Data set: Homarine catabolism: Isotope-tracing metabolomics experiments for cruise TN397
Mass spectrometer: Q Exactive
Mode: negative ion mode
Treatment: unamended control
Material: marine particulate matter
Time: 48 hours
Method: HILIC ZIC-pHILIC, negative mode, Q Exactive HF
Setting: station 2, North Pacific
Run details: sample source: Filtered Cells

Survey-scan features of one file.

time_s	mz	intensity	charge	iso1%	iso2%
268	158.0464	1.7e5	-	-	-
268	160.0620	1.6e5	-	-	-
268	119.0240	1.5e5	-	-	-
268	165.0775	1.5e5	-	-	-
268	117.0196	1.5e5	-	-	-
268	185.0825	1.5e5	-	-	-
268	140.0456	1.4e5	-	-	-
268	199.0734	1.2e5	-	-	-
268	117.0447	1.2e5	-	-	-
268	119.0352	1.1e5	-	-	-
268	125.0710	9.2e4	-	-	-
268	112.0505	8.9e4	-	-	-
268	93.0276	7.4e4	-	-	-
268	112.0393	6.8e4	-	-	-
268	103.0290	5.3e4	-	-	-
268	116.9334	5.1e4	-	-	-
268	160.0508	1.6e5	-	-	-
268	196.0624	9.3e4	-	-	-
268	201.0889	8.2e4	-	-	-
268	139.0615	5.7e4	-	-	-
268	124.0586	5.4e4	-	-	-
269	76.0028	1.6e5	-	-	-
269	211.0734	7.5e4	-	-	-
269	85.0031	6.3e4	-	-	-
269	137.0710	6.2e4	-	-	-
269	107.0602	5.9e4	-	-	-
269	193.0727	5.1e4	-	-	-
270	61.0271	1.2e5	-	-	-
270	129.0911	1.0e5	-	-	-
271	213.0889	1.2e5	-	-	-
272	134.0461	9.3e4	-	-	-
272	126.0298	7.4e4	-	-	-
272	122.0237	6.6e4	-	-	-
272	249.1778	5.2e4	-	-	-
273	147.0555	5.3e4	-	-	-
273	170.0465	5.3e4	-	-	-
273	93.0195	5.2e4	-	-	-
275	76.9868	5.9e5	-	-	-
275	61.0017	3.9e5	-	-	-
275	79.0290	1.4e5	-	-	-
275	188.0572	8.6e4	-	-	-
275	149.0823	8.1e4	-	-	-
275	80.0242	7.6e4	-	-	-
275	96.0192	7.3e4	-	-	-
275	134.0543	7.3e4	-	-	-
275	87.0188	7.0e4	-	-	-
275	80.9157	5.4e4	-	-	-
275	227.1047	5.2e4	-	-	-
275	123.0301	5.0e4	-	-	-
276	123.0665	2.2e5	-	-	-
276	147.0303	9.7e4	-	-	-
276	115.0502	9.0e4	-	-	-
276	199.1698	8.5e4	-	-	-
276	171.1384	7.9e4	-	-	-
276	101.0345	6.0e4	-	-	-
276	237.0891	5.5e4	-	-	-
276	311.1689	5.3e4	-	-	-
276	132.0193	5.3e4	-	-	-
277	178.0614	6.3e4	-	-	-
277	108.0445	5.0e4	-	-	-
278	61.0365	9.9e4	-	-	-
278	185.0924	5.5e4	-	-	-
280	116.0342	7.5e4	-	-	-
281	213.0734	1.0e5	-	-	-
282	248.7664	9.3e4	-	-	-
282	61.9694	7.8e4	-	-	-
282	147.0442	7.5e4	-	-	-
282	473.2827	5.4e4	-	-	-
283	80.0106	5.6e4	-	-	-
284	249.1776	6.7e4	-	-	-
284	222.9697	6.2e4	-	-	-
286	228.0885	6.0e4	-	-	-
286	176.0823	5.4e4	-	-	-
287	135.9700	9.6e4	-	-	-
288	61.0359	9.9e4	-	-	-
288	61.0053	9.0e4	-	-	-
288	61.0268	8.9e4	-	-	-
289	221.1544	5.8e4	-	-	-
289	80.9157	5.2e4	-	-	-
290	87.0188	9.4e4	-	-	-
294	115.0053	6.8e4	-	-	-
295	61.0269	1.1e5	-	-	-
295	237.0889	7.1e4	-	-	-
296	214.0802	1.1e5	-	-	-
296	336.3277	7.7e4	-	-	-
298	108.0556	4.2e5	-	-	-
298	149.0460	4.0e5	-	-	-
298	162.0777	2.7e5	-	-	-
298	173.0825	2.7e5	-	-	-
298	187.0619	1.9e5	-	-	-
298	151.0616	1.6e5	-	-	-
298	94.0399	1.5e5	-	-	-
298	147.0303	1.3e5	-	-	-
298	188.0572	1.2e5	-	-	-
298	179.0567	1.0e5	-	-	-
298	191.0568	8.6e4	-	-	-
298	229.0842	6.4e4	-	-	-
298	193.0726	6.4e4	-	-	-
298	139.0616	5.5e4	-	-	-
298	77.9684	5.5e4	-	-	-
298	223.0733	5.4e4	-	-	-
298	123.0665	2.5e5	-	-	-
298	117.0195	1.2e5	-	-	-
298	191.0932	1.0e5	-	-	-
298	187.0730	9.9e4	-	-	-
298	149.0823	9.0e4	-	-	-
298	228.0887	8.5e4	-	-	-
298	201.0888	7.0e4	-	-	-
298	149.0541	5.5e4	-	-	-
299	213.0891	1.5e5	-	-	-
299	143.0353	1.1e5	-	-	-
299	243.0997	8.8e4	-	-	-
299	131.0434	7.4e4	-	-	-
299	189.0888	6.5e4	-	-	-
299	119.0478	6.2e4	-	-	-
300	266.0894	1.6e5	-	-	-
300	61.0362	1.1e5	-	-	-
301	218.1043	5.6e4	-	-	-
301	171.1382	5.1e4	-	-	-
302	116.0342	6.4e4	-	-	-
302	176.0571	6.0e4	-	-	-
302	124.0586	5.6e4	-	-	-
303	214.0811	8.8e4	-	-	-
303	473.2830	6.4e4	-	-	-
303	83.0433	6.0e4	-	-	-
304	61.0269	1.3e5	-	-	-
304	178.0615	9.1e4	-	-	-
304	108.0447	7.7e4	-	-	-
304	99.0553	7.5e4	-	-	-
304	154.0613	6.9e4	-	-	-
304	199.1699	6.4e4	-	-	-
305	134.0588	1.0e5	-	-	-
305	96.0443	6.7e4	-	-	-
305	115.0502	6.4e4	-	-	-
305	112.0142	6.1e4	-	-	-
305	124.0392	5.6e4	-	-	-
305	158.0544	5.2e4	-	-	-
306	125.0710	7.9e4	-	-	-
306	178.0726	6.3e4	-	-	-
307	172.0703	6.6e4	-	-	-
307	200.0573	6.0e4	-	-	-
307	107.0602	5.1e4	-	-	-
308	283.2644	5.4e5	-	-	-
308	135.0433	8.3e4	-	-	-
308	226.9380	5.9e4	-	-	-
308	111.0553	6.3e5	-	-	-
308	165.0775	1.4e5	-	-	-
308	94.0035	1.1e5	-	-	-
308	112.0505	1.0e5	-	-	-
308	203.0933	8.4e4	-	-	-
308	110.0713	6.1e4	-	-	-
308	117.0546	6.0e4	-	-	-
308	105.9826	5.9e4	-	-	-
308	179.0568	5.8e4	-	-	-
308	159.0303	5.6e4	-	-	-
308	126.9040	5.5e4	-	-	-
309	159.0767	1.5e5	-	-	-
309	61.9981	1.4e5	-	-	-
309	61.0269	1.2e5	-	-	-
309	213.0735	1.0e5	-	-	-
310	214.0789	9.3e4	-	-	-
310	158.0351	7.1e4	-	-	-
310	137.0710	6.7e4	-	-	-
310	101.0345	6.3e4	-	-	-
311	91.0389	6.6e4	-	-	-
311	122.0237	5.3e4	-	-	-
312	111.0552	4.7e5	-	-	-
312	210.0591	1.4e5	-	-	-
312	117.0195	8.9e4	-	-	-
313	79.9562	1.1e5	-	-	-
313	211.9124	6.7e4	-	-	-
313	329.0853	6.7e4	-	-	-
313	207.0658	6.0e4	-	-	-
314	137.9396	4.0e5	-	-	-
314	61.9695	6.2e4	-	-	-
314	93.0195	5.9e4	-	-	-
314	157.0113	5.9e4	-	-	-
314	249.1766	5.8e4	-	-	-
315	248.7667	9.7e4	-	-	-
315	214.0810	9.4e4	-	-	-
315	191.0567	8.7e4	-	-	-
315	171.1383	8.0e4	-	-	-
315	66.0165	6.4e4	-	-	-
315	228.0886	6.3e4	-	-	-
315	249.1827	5.9e4	-	-	-
315	96.0192	5.8e4	-	-	-
317	116.9334	5.0e4	-	-	-
317	78.9656	6.2e4	-	-	-
318	122.0348	3.6e5	-	-	-
318	61.0364	9.8e4	-	-	-
318	239.1398	7.7e4	-	-	-
318	109.9409	7.4e4	-	-	-
318	77.9684	7.0e4	-	-	-
319	93.0002	4.9e5	-	-	-
319	61.0272	1.0e5	-	-	-
319	92.0259	6.5e4	-	-	-
319	237.0890	6.0e4	-	-	-
319	151.0504	5.4e4	-	-	-
319	139.0616	5.1e4	-	-	-
320	126.0298	6.6e4	-	-	-
321	100.0392	1.3e5	-	-	-
323	101.0233	1.6e5	-	-	-
324	199.1700	7.5e4	-	-	-
326	213.0890	1.5e5	-	-	-
326	78.9847	7.4e4	-	-	-
326	128.0343	6.8e4	-	-	-
328	121.0508	4.3e5	-	-	-
328	170.9961	9.0e4	-	-	-
329	207.0874	9.1e4	-	-	-
330	154.9464	5.8e4	-	-	-
331	152.0014	3.4e5	-	-	-
332	61.0360	1.2e5	-	-	-
332	248.7661	1.2e5	-	-	-
332	109.9409	7.9e4	-	-	-
332	221.1545	6.3e4	-	-	-
333	293.1763	8.6e4	-	-	-
333	239.1128	5.2e4	-	-	-
333	230.1143	5.1e4	-	-	-
334	140.9854	8.8e4	-	-	-
334	139.9371	8.1e4	-	-	-
336	189.0777	6.3e5	-	-	-
336	160.0620	6.3e5	-	-	-
336	172.0621	6.2e5	-	-	-
336	173.0826	6.0e5	-	-	-
336	144.0558	5.9e5	-	-	-
336	121.0396	5.7e5	-	-	-
336	67.0289	5.6e5	-	-	-
336	84.0191	5.2e5	-	-	-
336	125.0346	5.1e5	-	-	-
336	174.0778	5.1e5	-	-	-
336	69.0082	5.0e5	-	-	-
336	200.0936	5.0e5	-	-	-
336	179.0568	4.9e5	-	-	-
336	98.0236	4.9e5	-	-	-
336	135.0553	4.7e5	-	-	-
336	162.0777	4.7e5	-	-	-
336	161.0461	4.7e5	-	-	-
336	65.9973	4.6e5	-	-	-
336	202.0730	4.5e5	-	-	-
336	119.0240	4.5e5	-	-	-
336	99.0188	4.4e5	-	-	-
336	123.0665	4.4e5	-	-	-
336	112.0505	4.3e5	-	-	-
336	216.0888	4.2e5	-	-	-
336	198.0780	4.1e5	-	-	-
336	116.0243	4.0e5	-	-	-
336	184.0622	4.0e5	-	-	-
336	160.0509	4.0e5	-	-	-
336	161.0825	3.9e5	-	-	-
336	151.0616	3.9e5	-	-	-
336	158.0463	3.8e5	-	-	-
336	133.0397	3.8e5	-	-	-
336	187.0619	3.7e5	-	-	-
336	98.0348	3.7e5	-	-	-
336	225.0891	3.6e5	-	-	-
336	190.0729	3.6e5	-	-	-
336	112.0397	3.6e5	-	-	-
336	152.0457	3.4e5	-	-	-
336	140.0456	3.4e5	-	-	-
336	139.0503	3.3e5	-	-	-
336	117.0197	3.3e5	-	-	-
336	146.0350	3.2e5	-	-	-
336	113.0345	3.1e5	-	-	-
336	137.0346	3.1e5	-	-	-
336	94.0399	3.1e5	-	-	-
336	164.0821	3.1e5	-	-	-
336	173.0461	3.0e5	-	-	-
336	94.0035	3.0e5	-	-	-
336	165.0774	3.0e5	-	-	-
336	178.0615	2.9e5	-	-	-
336	137.0458	2.9e5	-	-	-
336	199.0734	2.9e5	-	-	-
336	148.0619	2.8e5	-	-	-
336	123.0189	2.8e5	-	-	-
336	213.0891	2.7e5	-	-	-
336	154.0613	2.7e5	-	-	-
336	149.0824	2.7e5	-	-	-
336	176.0572	2.7e5	-	-	-
336	104.0243	2.7e5	-	-	-
336	191.0933	2.7e5	-	-	-
336	115.0502	2.7e5	-	-	-
336	185.0827	2.7e5	-	-	-
336	249.9701	2.6e5	-	-	-
336	204.0886	2.4e5	-	-	-
336	74.0235	2.4e5	-	-	-
336	188.0934	2.3e5	-	-	-
336	127.0502	2.3e5	-	-	-
336	218.1045	2.2e5	-	-	-
336	99.0552	2.2e5	-	-	-
336	158.0715	2.2e5	-	-	-
336	174.0665	2.2e5	-	-	-
336	228.0888	2.1e5	-	-	-
336	201.0777	2.1e5	-	-	-
336	243.0999	2.1e5	-	-	-
336	156.0558	2.1e5	-	-	-
336	114.0186	2.0e5	-	-	-
336	239.1055	2.0e5	-	-	-
336	146.0463	1.9e5	-	-	-
336	203.0933	1.9e5	-	-	-
336	96.9589	1.9e5	-	-	-
336	200.0572	1.9e5	-	-	-
336	164.0458	1.9e5	-	-	-
336	183.0670	1.8e5	-	-	-
336	143.0354	1.8e5	-	-	-
336	93.0195	1.8e5	-	-	-
336	139.0615	1.8e5	-	-	-
336	176.0935	1.8e5	-	-	-
336	178.0728	1.8e5	-	-	-
336	201.0888	1.8e5	-	-	-
336	210.0783	1.8e5	-	-	-
336	147.0303	1.8e5	-	-	-
336	95.0603	1.7e5	-	-	-
336	215.1044	1.7e5	-	-	-
336	85.0395	1.7e5	-	-	-
336	119.0351	1.7e5	-	-	-
336	126.0298	1.7e5	-	-	-
336	138.0299	1.7e5	-	-	-
336	220.0836	1.7e5	-	-	-
336	205.0726	1.6e5	-	-	-
336	196.0624	1.6e5	-	-	-
336	155.0355	1.6e5	-	-	-
336	125.0710	1.6e5	-	-	-
336	189.0886	1.6e5	-	-	-
336	152.0821	1.6e5	-	-	-
336	80.0242	1.5e5	-	-	-
336	93.0447	1.5e5	-	-	-
336	188.0572	1.4e5	-	-	-
336	142.0401	1.4e5	-	-	-
336	137.0710	1.4e5	-	-	-
336	96.0079	1.4e5	-	-	-
336	177.0410	1.4e5	-	-	-
336	176.0822	1.4e5	-	-	-
336	211.0734	1.4e5	-	-	-
336	191.0567	1.4e5	-	-	-
336	232.0836	1.4e5	-	-	-
336	164.0570	1.3e5	-	-	-
336	151.0504	1.3e5	-	-	-
336	87.0188	1.3e5	-	-	-
336	227.1047	1.2e5	-	-	-
336	101.0345	1.2e5	-	-	-
336	117.0447	1.2e5	-	-	-
336	126.9039	1.0e5	-	-	-
336	187.0731	1.0e5	-	-	-
336	182.0465	9.2e4	-	-	-
336	100.0028	8.4e4	-	-	-
336	141.0659	8.3e4	-	-	-
336	230.1045	8.1e4	-	-	-
336	224.0940	7.6e4	-	-	-
337	226.9341	7.1e4	-	-	-
337	301.5525	5.4e4	-	-	-
337	77.9684	5.2e4	-	-	-
338	66.0165	8.5e4	-	-	-
339	134.0587	9.9e4	-	-	-
341	147.0555	6.7e4	-	-	-
343	119.0240	2.1e5	-	-	-
343	192.0885	1.5e5	-	-	-
343	193.0727	1.1e5	-	-	-
343	218.1045	1.0e5	-	-	-
343	230.1045	8.3e4	-	-	-
343	237.0890	7.1e4	-	-	-
343	126.0298	7.0e4	-	-	-
343	199.0618	6.4e4	-	-	-
343	132.0192	5.7e4	-	-	-
344	166.0615	1.1e5	-	-	-
344	129.0547	5.1e4	-	-	-
345	238.1274	6.3e4	-	-	-
345	154.9465	5.6e4	-	-	-
346	248.7665	8.1e4	-	-	-
346	105.9824	7.2e4	-	-	-
346	61.9695	6.9e4	-	-	-
346	211.9124	6.4e4	-	-	-
347	171.1383	6.0e4	-	-	-
349	213.0891	1.6e5	-	-	-
350	178.0726	8.9e4	-	-	-
350	66.0166	6.2e4	-	-	-
351	230.1145	5.0e4	-	-	-
352	172.9572	1.9e5	-	-	-
352	61.0038	1.4e5	-	-	-
352	221.1543	5.9e4	-	-	-
352	249.1782	5.4e4	-	-	-
353	80.9157	6.5e4	-	-	-
355	164.0652	6.3e4	-	-	-
356	154.0865	1.2e5	-	-	-
356	123.0383	5.7e4	-	-	-
356	172.0509	5.6e4	-	-	-
358	159.0302	6.5e4	-	-	-
358	137.0539	5.6e4	-	-	-
358	110.0237	6.4e4	-	-	-
358	82.0480	5.7e4	-	-	-
359	138.0663	3.7e5	-	-	-
359	89.0133	2.9e5	-	-	-
359	119.0604	2.2e5	-	-	-
359	113.0345	1.5e5	-	-	-
359	115.0291	1.3e5	-	-	-
359	230.1047	1.0e5	-	-	-
359	228.0887	1.0e5	-	-	-
359	229.0841	9.0e4	-	-	-
359	187.0980	9.0e4	-	-	-
359	119.0478	8.4e4	-	-	-
359	243.0997	7.0e4	-	-	-
